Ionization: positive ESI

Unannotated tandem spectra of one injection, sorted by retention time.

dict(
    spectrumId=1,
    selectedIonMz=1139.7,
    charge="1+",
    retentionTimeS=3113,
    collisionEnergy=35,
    mzs=[1081.6, 1121.6, 1010.6],
    intensities=[1000, 382, 51]
)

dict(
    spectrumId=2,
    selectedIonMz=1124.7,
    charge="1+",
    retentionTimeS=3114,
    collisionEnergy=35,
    mzs=[1066.6, 1106.6, 1065.8, 995.5, 1038.5],
    intensities=[1000, 266, 96, 90, 42]
)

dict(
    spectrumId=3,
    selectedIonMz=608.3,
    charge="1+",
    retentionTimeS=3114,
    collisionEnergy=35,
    mzs=[548.3, 547.4, 549.3, 576.2, 448.3, 396.3, 395.2],
    intensities=[1000, 604, 76, 62, 59, 55, 50]
)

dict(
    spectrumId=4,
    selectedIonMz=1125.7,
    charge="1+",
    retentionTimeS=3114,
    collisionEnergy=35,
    mzs=[1067.6, 1107.5, 1066.8, 996.6, 1039.6, 1066.0],
    intensities=[1000, 317, 192, 72, 44, 43]
)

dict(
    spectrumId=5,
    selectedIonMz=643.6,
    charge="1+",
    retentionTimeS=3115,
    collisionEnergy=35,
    mzs=[625.2, 431.3, 478.1, 626.3, 449.1, 413.4, 583.3, 520.2, 639.3, 597.3, 611.3, 594.5, 343.5, 356.3, 305.4, 339.5, 429.3, 479.2],
    intensities=[1000, 276, 273, 159, 95, 79, 77, 65, 59, 58, 57, 55, 54, 50, 50, 49, 49, 46]
)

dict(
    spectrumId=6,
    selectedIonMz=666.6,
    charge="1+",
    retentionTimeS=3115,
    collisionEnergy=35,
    mzs=[501.5, 657.4, 286.2, 454.4, 521.7, 398.0, 499.9, 588.8, 633.4, 610.8, 375.5, 639.4, 555.1, 356.4, 436.3, 475.6, 516.7, 507.3],
    intensities=[1000, 272, 198, 196, 185, 176, 175, 135, 121, 113, 109, 109, 101, 95, 91, 90, 85, 80]
)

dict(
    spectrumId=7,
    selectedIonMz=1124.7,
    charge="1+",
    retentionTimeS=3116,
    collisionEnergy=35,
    mzs=[1066.5, 1106.6, 995.6],
    intensities=[1000, 258, 65]
)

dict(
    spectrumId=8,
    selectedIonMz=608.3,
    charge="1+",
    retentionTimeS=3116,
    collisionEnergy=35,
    mzs=[547.3, 548.3, 549.3, 395.2, 396.3, 575.2, 576.3, 448.4],
    intensities=[1000, 839, 78, 64, 60, 55, 51, 48]
)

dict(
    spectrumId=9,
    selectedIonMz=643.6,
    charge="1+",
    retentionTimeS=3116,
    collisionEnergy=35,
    mzs=[625.3, 431.3, 626.4, 478.1, 318.3, 569.5, 479.1, 413.4, 445.1, 607.4, 571.3, 445.9, 520.5, 501.5, 600.8, 432.3, 516.0, 341.2],
    intensities=[1000, 613, 283, 149, 139, 138, 135, 101, 97, 78, 78, 70, 67, 65, 64, 58, 53, 46]
)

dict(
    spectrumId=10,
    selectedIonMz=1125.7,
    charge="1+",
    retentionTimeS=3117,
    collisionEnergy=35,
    mzs=[1067.5, 1107.5, 996.7, 1097.5],
    intensities=[1000, 251, 50, 42]
)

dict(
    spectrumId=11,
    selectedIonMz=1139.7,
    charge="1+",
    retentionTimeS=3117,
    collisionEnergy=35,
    mzs=[1081.6, 1121.6],
    intensities=[1000, 369]
)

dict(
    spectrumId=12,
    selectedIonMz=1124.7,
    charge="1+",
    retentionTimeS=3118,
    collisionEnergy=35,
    mzs=[1066.5, 1106.6, 995.5],
    intensities=[1000, 241, 72]
)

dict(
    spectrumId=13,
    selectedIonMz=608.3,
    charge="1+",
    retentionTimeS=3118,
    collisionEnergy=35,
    mzs=[547.3, 548.3, 395.2, 575.3],
    intensities=[1000, 651, 87, 72]
)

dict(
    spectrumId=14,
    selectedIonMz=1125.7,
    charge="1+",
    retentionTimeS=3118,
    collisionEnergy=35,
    mzs=[1067.6, 1107.6, 1066.7, 996.6],
    intensities=[1000, 300, 113, 68]
)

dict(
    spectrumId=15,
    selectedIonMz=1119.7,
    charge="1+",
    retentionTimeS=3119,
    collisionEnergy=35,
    mzs=[1091.7, 877.7, 1092.6, 962.7, 868.6, 936.4, 746.6, 1046.3, 1008.5, 1049.4, 1014.3, 994.4, 744.2, 891.3, 763.4, 856.7, 654.5, 845.0],
    intensities=[1000, 875, 807, 740, 723, 441, 425, 351, 350, 337, 332, 317, 310, 304, 265, 262, 227, 223]
)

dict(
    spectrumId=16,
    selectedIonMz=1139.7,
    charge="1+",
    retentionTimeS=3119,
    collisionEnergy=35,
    mzs=[1081.5, 1121.6, 1010.6],
    intensities=[1000, 381, 43]
)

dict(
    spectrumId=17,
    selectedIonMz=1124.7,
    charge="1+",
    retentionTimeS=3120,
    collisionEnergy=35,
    mzs=[1066.5, 1106.6, 995.6],
    intensities=[1000, 251, 52]
)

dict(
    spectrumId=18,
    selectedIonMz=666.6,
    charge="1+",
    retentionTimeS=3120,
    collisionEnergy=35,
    mzs=[500.4, 397.5, 501.2, 648.3, 649.1, 345.3, 638.5, 501.9, 608.9, 375.4, 620.1, 608.1, 666.6, 607.3, 634.3, 385.3, 600.2, 617.6],
    intensities=[1000, 969, 788, 764, 738, 700, 607, 595, 458, 404, 398, 309, 306, 262, 254, 230, 212, 206]
)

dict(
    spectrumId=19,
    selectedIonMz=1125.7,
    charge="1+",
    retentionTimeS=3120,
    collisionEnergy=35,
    mzs=[1067.7, 1067.1, 1107.7, 996.7, 1106.8, 1097.7, 1039.6],
    intensities=[1000, 677, 346, 78, 64, 46, 45]
)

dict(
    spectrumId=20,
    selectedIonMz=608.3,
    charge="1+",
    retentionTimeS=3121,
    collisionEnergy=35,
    mzs=[547.3, 548.2, 395.3, 549.2, 396.3, 575.3, 448.3, 576.3],
    intensities=[1000, 832, 104, 68, 63, 61, 52, 40]
)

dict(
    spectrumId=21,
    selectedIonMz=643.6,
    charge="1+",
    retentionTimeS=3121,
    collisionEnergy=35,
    mzs=[625.3, 431.2, 626.4, 622.4, 478.2, 607.5, 620.1, 447.4, 507.6, 468.0, 479.2, 397.0, 365.9, 387.5, 315.0, 536.6, 459.1, 200.9],
    intensities=[1000, 246, 204, 190, 160, 72, 71, 65, 65, 60, 59, 55, 54, 53, 52, 50, 48, 46]
)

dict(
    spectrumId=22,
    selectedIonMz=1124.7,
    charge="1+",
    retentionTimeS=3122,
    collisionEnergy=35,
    mzs=[1066.5, 1106.6, 995.6],
    intensities=[1000, 260, 59]
)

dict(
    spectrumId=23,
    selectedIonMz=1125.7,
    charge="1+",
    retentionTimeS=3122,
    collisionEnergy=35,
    mzs=[1067.6, 1107.6, 1066.8, 996.6, 1097.7],
    intensities=[1000, 286, 267, 69, 41]
)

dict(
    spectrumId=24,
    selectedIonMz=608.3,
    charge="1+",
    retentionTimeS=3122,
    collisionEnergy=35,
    mzs=[547.3, 548.3, 395.2, 396.2, 448.2, 549.4, 576.3, 575.3],
    intensities=[1000, 912, 110, 96, 91, 73, 60, 59]
)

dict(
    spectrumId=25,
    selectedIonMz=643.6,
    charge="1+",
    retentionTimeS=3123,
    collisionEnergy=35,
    mzs=[625.2, 478.2, 431.1, 479.2, 520.2, 229.6, 626.3, 342.0, 372.1, 611.2, 550.7, 413.2, 448.2, 398.0, 487.5, 455.4, 569.2, 440.5],
    intensities=[1000, 246, 243, 102, 96, 78, 74, 63, 51, 47, 46, 45, 44, 43, 42, 41, 41, 40]
)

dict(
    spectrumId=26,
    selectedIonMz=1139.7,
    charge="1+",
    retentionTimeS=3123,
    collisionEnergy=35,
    mzs=[1081.5, 1121.6],
    intensities=[1000, 410]
)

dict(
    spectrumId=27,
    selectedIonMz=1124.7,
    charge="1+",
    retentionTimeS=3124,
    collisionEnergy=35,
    mzs=[1066.5, 1106.6, 995.7],
    intensities=[1000, 220, 57]
)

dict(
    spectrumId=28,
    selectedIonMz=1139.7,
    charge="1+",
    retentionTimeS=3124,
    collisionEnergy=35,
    mzs=[1081.6, 1121.6],
    intensities=[1000, 352]
)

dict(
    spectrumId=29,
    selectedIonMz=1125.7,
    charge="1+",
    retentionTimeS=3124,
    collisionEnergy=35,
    mzs=[1067.5, 1107.6, 996.7],
    intensities=[1000, 231, 54]
)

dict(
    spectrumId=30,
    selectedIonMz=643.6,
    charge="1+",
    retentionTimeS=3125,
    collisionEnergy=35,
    mzs=[625.2, 478.3, 626.4, 413.2, 611.0, 431.4, 607.4, 587.4, 615.7, 485.6, 519.4, 597.1],
    intensities=[1000, 229, 147, 101, 101, 74, 66, 62, 57, 51, 40, 40]
)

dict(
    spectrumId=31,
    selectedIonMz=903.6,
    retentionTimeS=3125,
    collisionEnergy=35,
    mzs=[625.3, 885.5, 537.2, 624.6, 565.2, 538.3, 581.3, 607.3, 503.2, 521.3],
    intensities=[1000, 973, 249, 239, 182, 140, 132, 128, 71, 60]
)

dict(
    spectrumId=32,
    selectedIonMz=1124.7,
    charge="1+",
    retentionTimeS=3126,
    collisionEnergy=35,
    mzs=[1066.5, 1106.6, 995.7, 1096.6],
    intensities=[1000, 255, 67, 42]
)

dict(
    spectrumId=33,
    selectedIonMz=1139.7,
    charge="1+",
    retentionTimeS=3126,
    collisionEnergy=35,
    mzs=[1081.5, 1121.6, 1010.5],
    intensities=[1000, 384, 45]
)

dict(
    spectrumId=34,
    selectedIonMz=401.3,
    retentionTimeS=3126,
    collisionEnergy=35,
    mzs=[392.2, 187.2, 145.2, 343.3, 265.1, 221.3, 331.2, 383.2, 223.3, 197.3, 209.3, 173.2, 278.2, 171.3, 211.4, 287.2, 307.2, 275.3],
    intensities=[1000, 672, 356, 221, 191, 184, 173, 166, 164, 162, 157, 148, 146, 120, 116, 115, 114, 105]
)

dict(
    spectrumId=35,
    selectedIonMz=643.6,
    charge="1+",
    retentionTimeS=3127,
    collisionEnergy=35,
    mzs=[625.2, 478.2, 431.4, 432.2, 626.0, 520.2, 257.0, 365.5, 504.4, 430.4, 413.6, 626.7, 593.5, 569.2, 463.3, 448.5, 195.3, 451.4],
    intensities=[1000, 239, 204, 109, 96, 85, 74, 69, 61, 59, 54, 53, 50, 48, 47, 45, 42, 41]
)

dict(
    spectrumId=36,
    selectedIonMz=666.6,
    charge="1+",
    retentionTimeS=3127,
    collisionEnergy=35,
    mzs=[648.9, 501.1, 319.3, 608.5, 554.6, 502.0, 592.0, 484.4, 398.3, 427.0, 638.4, 637.1, 381.3, 475.0, 355.7, 520.2, 577.2, 611.2],
    intensities=[1000, 750, 730, 656, 629, 606, 514, 514, 496, 483, 456, 405, 384, 366, 364, 362, 360, 310]
)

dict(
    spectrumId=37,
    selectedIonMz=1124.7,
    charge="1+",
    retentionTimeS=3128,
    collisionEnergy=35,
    mzs=[1066.6, 1106.6, 1065.9, 995.6, 1038.6],
    intensities=[1000, 246, 133, 60, 42]
)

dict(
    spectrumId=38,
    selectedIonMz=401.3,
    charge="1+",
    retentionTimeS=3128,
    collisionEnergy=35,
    mzs=[392.2, 187.3, 145.3, 343.3, 383.4, 197.2, 221.1, 209.1, 173.3, 331.2, 277.2, 265.2, 223.3, 237.3, 278.4, 279.3, 359.4, 215.2],
    intensities=[1000, 743, 346, 307, 260, 235, 222, 217, 194, 168, 166, 162, 126, 123, 121, 120, 111, 110]
)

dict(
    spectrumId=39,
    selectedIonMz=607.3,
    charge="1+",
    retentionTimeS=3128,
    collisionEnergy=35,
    mzs=[547.3, 395.2, 548.3, 575.2],
    intensities=[1000, 221, 165, 68]
)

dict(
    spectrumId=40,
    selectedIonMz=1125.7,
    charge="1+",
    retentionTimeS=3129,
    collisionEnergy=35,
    mzs=[1067.6, 1066.6, 1107.7, 1106.8, 996.6, 1039.6, 1065.8],
    intensities=[1000, 295, 261, 81, 73, 41, 41]
)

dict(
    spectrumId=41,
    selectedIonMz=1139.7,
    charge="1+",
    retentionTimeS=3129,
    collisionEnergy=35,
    mzs=[1081.5, 1121.5],
    intensities=[1000, 368]
)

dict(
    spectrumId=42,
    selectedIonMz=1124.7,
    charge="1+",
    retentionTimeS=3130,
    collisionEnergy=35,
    mzs=[1066.5, 1106.6, 995.6],
    intensities=[1000, 219, 67]
)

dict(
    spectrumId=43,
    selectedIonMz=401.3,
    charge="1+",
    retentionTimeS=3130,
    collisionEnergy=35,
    mzs=[187.2, 392.2, 145.3, 343.3, 221.2, 265.2, 209.2, 383.4, 173.3, 197.3, 331.2, 278.2, 199.2, 277.2, 171.3, 195.3, 237.3, 251.1],
    intensities=[1000, 685, 424, 283, 258, 251, 233, 223, 219, 200, 200, 188, 178, 167, 143, 141, 134, 132]
)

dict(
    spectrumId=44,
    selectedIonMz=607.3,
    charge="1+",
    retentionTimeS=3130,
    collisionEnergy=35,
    mzs=[547.3, 395.2, 548.3, 575.3],
    intensities=[1000, 225, 163, 62]
)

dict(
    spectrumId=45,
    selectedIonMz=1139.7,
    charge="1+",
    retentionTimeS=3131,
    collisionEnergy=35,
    mzs=[1081.6, 1121.5],
    intensities=[1000, 384]
)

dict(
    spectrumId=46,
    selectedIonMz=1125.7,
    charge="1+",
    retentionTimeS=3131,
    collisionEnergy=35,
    mzs=[1067.6, 1107.6, 1066.7, 996.7, 1097.7, 1039.5],
    intensities=[1000, 283, 141, 61, 47, 41]
)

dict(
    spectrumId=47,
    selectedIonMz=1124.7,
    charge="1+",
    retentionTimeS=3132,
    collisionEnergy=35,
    mzs=[1066.6, 1106.6, 1065.8, 995.7, 1038.7],
    intensities=[1000, 282, 142, 74, 44]
)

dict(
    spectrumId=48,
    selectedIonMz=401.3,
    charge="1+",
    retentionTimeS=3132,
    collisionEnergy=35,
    mzs=[187.3, 392.3, 145.3, 343.4, 209.2, 383.3, 265.2, 331.3, 171.2, 221.2, 197.1, 317.3, 277.3, 199.2, 173.3, 278.2, 289.3, 345.3],
    intensities=[1000, 844, 667, 481, 448, 413, 346, 338, 332, 278, 274, 269, 266, 254, 247, 227, 208, 205]
)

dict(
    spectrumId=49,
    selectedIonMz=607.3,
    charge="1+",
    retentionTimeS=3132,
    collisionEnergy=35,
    mzs=[547.3, 395.2, 548.3, 575.2],
    intensities=[1000, 285, 141, 66]
)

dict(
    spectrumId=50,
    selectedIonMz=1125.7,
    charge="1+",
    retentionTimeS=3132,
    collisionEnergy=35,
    mzs=[1067.7, 1107.6, 1066.9, 996.7],
    intensities=[1000, 275, 162, 67]
)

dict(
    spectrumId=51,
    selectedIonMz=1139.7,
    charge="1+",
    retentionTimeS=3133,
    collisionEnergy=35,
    mzs=[1081.6, 1121.6, 1010.6],
    intensities=[1000, 364, 51]
)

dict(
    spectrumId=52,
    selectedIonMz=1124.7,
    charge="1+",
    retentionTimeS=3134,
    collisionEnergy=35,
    mzs=[1066.6, 1106.6, 1065.9, 995.5, 1038.6],
    intensities=[1000, 275, 141, 84, 44]
)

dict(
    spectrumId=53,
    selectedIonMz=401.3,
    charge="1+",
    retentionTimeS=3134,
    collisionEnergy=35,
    mzs=[187.2, 145.3, 392.2, 383.2, 265.2, 331.1, 343.3, 209.2, 221.1, 173.3, 279.2, 278.2, 223.3, 197.2, 275.2, 133.2, 237.2, 211.2],
    intensities=[1000, 553, 500, 433, 410, 382, 366, 344, 322, 254, 227, 226, 178, 173, 168, 165, 162, 159]
)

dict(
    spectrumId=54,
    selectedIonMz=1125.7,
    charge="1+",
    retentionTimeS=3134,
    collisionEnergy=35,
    mzs=[1067.6, 1066.8, 1107.6, 996.7, 1106.7, 1039.6, 1097.7, 1065.9],
    intensities=[1000, 279, 264, 67, 52, 46, 42, 42]
)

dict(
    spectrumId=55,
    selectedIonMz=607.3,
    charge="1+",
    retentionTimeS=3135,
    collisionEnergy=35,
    mzs=[547.3, 395.2, 548.4, 575.3],
    intensities=[1000, 336, 141, 67]
)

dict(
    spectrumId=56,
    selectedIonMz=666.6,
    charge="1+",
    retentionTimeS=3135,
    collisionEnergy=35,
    mzs=[598.6, 413.7, 635.0, 648.3, 424.4, 508.7, 493.7, 342.0, 606.4, 362.6, 338.5, 590.5, 496.3, 299.2, 620.0, 562.2, 311.4, 288.8],
    intensities=[1000, 943, 819, 755, 606, 526, 515, 513, 507, 507, 489, 485, 477, 384, 381, 376, 314, 313]
)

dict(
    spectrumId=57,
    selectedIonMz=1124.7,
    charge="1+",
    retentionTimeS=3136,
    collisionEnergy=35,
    mzs=[1066.6, 1106.6, 1065.9, 995.7, 1038.6, 1096.6],
    intensities=[1000, 274, 140, 71, 46, 43]
)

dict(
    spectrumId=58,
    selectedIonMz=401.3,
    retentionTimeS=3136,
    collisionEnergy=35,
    mzs=[187.2, 145.2, 392.3, 383.3, 343.1, 331.2, 173.4, 197.1, 278.2, 221.2, 265.2, 209.3, 171.3, 345.2, 277.4, 199.2, 275.1, 279.2],
    intensities=[1000, 484, 456, 297, 282, 280, 276, 230, 227, 215, 199, 186, 179, 161, 158, 153, 142, 140]
)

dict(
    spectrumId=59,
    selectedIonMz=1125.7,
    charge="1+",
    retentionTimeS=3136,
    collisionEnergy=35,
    mzs=[1067.6, 1107.6, 1066.7, 996.6, 1097.7, 1039.5],
    intensities=[1000, 325, 223, 84, 46, 43]
)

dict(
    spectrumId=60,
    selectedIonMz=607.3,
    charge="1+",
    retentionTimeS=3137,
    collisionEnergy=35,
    mzs=[547.3, 395.2, 548.3, 575.2],
    intensities=[1000, 398, 157, 69]
)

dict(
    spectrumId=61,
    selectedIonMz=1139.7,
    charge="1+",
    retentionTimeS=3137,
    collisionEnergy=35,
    mzs=[1081.5, 1121.6, 1010.6],
    intensities=[1000, 399, 41]
)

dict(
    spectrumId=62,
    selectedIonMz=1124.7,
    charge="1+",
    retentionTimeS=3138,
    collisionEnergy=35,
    mzs=[1066.5, 1106.6, 995.6],
    intensities=[1000, 225, 62]
)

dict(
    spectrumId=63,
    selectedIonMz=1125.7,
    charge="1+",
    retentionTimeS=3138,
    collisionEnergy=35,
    mzs=[1067.6, 1107.6, 1066.8, 996.4, 1097.7],
    intensities=[1000, 289, 165, 84, 57]
)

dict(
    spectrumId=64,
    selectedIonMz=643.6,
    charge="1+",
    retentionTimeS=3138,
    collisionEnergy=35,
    mzs=[625.2, 431.4, 478.2, 351.3, 520.2, 628.5, 503.9, 457.1, 612.5, 626.0, 611.3, 563.4, 593.1, 436.2, 599.3, 531.3, 257.5],
    intensities=[1000, 279, 247, 150, 98, 95, 92, 91, 89, 73, 67, 63, 60, 59, 56, 53, 47]
)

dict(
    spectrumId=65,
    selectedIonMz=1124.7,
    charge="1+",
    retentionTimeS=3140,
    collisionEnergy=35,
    mzs=[1066.7, 1106.6, 1066.1, 995.7, 1038.5],
    intensities=[1000, 302, 216, 61, 43]
)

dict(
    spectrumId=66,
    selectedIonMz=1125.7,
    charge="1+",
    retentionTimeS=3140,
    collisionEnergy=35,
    mzs=[1067.6, 1107.7, 1066.5, 996.6, 1097.7],
    intensities=[1000, 250, 158, 71, 42]
)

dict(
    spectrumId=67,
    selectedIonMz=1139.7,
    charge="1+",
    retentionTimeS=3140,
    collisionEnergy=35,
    mzs=[1081.5, 1121.6, 1010.6],
    intensities=[1000, 381, 52]
)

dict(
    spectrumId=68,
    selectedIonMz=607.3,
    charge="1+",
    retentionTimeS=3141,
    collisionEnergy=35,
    mzs=[547.3, 395.2, 548.3, 575.2, 579.3],
    intensities=[1000, 406, 137, 67, 49]
)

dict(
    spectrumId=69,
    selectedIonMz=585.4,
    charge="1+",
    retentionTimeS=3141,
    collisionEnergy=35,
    mzs=[567.4, 493.5, 505.4, 221.2, 353.3, 511.3, 549.5, 475.4, 566.7, 207.4, 439.2, 333.3, 501.4, 259.3, 275.4, 492.8, 377.3, 341.1],
    intensities=[1000, 409, 237, 192, 182, 149, 135, 126, 104, 95, 91, 86, 85, 76, 76, 74, 69, 68]
)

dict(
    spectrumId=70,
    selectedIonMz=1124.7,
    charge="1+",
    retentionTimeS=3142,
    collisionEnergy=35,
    mzs=[1066.7, 1106.6, 1066.0, 995.6, 1038.5, 1096.7],
    intensities=[1000, 306, 271, 87, 55, 44]
)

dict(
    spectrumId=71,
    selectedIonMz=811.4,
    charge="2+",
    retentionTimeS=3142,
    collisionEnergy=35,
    mzs=[736.9, 680.2, 788.5, 1165.5, 722.8, 680.9, 666.5, 793.7, 1222.6, 1164.5, 1066.4, 1166.5, 1065.5],
    intensities=[1000, 476, 170, 140, 118, 111, 111, 74, 68, 66, 56, 55, 43]
)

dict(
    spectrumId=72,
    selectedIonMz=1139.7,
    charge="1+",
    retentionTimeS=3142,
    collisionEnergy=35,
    mzs=[1081.6, 1121.6, 1010.5],
    intensities=[1000, 408, 40]
)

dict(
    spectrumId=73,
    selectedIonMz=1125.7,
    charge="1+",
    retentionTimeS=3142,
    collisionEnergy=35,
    mzs=[1067.6, 1107.6, 1066.5, 996.5],
    intensities=[1000, 253, 114, 63]
)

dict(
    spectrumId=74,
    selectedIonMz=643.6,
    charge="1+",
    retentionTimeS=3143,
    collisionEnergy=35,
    mzs=[625.3, 431.2, 478.0, 520.2, 611.2, 267.3, 430.2, 597.3, 607.0, 450.1, 478.9, 285.5, 288.9, 533.5, 432.3, 535.2, 433.4, 427.6],
    intensities=[1000, 271, 177, 142, 112, 110, 109, 98, 97, 86, 72, 67, 56, 52, 50, 46, 46, 40]
)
